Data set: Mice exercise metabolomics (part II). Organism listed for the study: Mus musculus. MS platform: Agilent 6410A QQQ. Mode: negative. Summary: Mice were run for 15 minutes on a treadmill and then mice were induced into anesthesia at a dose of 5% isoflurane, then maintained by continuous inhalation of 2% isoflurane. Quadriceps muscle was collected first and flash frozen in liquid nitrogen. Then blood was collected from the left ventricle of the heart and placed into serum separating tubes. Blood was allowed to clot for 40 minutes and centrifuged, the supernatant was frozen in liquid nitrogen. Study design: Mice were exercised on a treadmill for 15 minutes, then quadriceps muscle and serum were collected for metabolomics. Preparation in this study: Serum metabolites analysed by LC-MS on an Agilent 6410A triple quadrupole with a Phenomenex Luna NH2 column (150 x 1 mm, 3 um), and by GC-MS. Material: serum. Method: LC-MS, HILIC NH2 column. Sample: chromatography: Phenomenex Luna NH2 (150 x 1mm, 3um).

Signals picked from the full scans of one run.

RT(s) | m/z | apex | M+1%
100 | 271.085 | 1.2e3 | -
100 | 389.291 | 1.2e3 | 25
100 | 173.959 | 8.4e2 | -
101 | 417.323 | 2.9e3 | 41
101 | 330.924 | 1.2e3 | -
101 | 418.075 | 8.4e2 | -
102 | 284.270 | 1.2e3 | -
102 | 234.006 | 9.9e2 | -
103 | 209.068 | 1.0e3 | -
105 | 431.180 | 1.8e3 | -
105 | 663.362 | 1.3e3 | -
105 | 515.285 | 1.2e3 | -
105 | 290.071 | 1.1e3 | -
105 | 809.447 | 9.9e2 | 45
105 | 561.285 | 9.8e2 | -
105 | 289.100 | 9.5e2 | -
105 | 516.268 | 8.8e2 | -
105 | 174.064 | 8.2e2 | -
106 | 517.269 | 1.5e3 | -
106 | 677.355 | 1.1e3 | 60
106 | 334.150 | 1.1e3 | -
106 | 465.167 | 1.1e3 | -
106 | 662.364 | 9.5e2 | -
106 | 691.350 | 9.5e2 | -
106 | 544.283 | 9.1e2 | -
106 | 528.274 | 8.0e2 | -
106 | 419.194 | 8.0e2 | -
107 | 330.084 | 2.6e3 | -
107 | 389.128 | 2.3e3 | -
107 | 390.137 | 1.8e3 | -
107 | 486.252 | 1.7e3 | -
107 | 545.284 | 1.3e3 | -
107 | 374.149 | 1.2e3 | -
107 | 415.178 | 1.2e3 | -
107 | 275.109 | 1.1e3 | -
107 | 420.146 | 1.0e3 | -
107 | 504.269 | 9.8e2 | -
107 | 433.178 | 8.9e2 | -
107 | 247.186 | 8.7e2 | -
107 | 665.335 | 8.2e2 | -
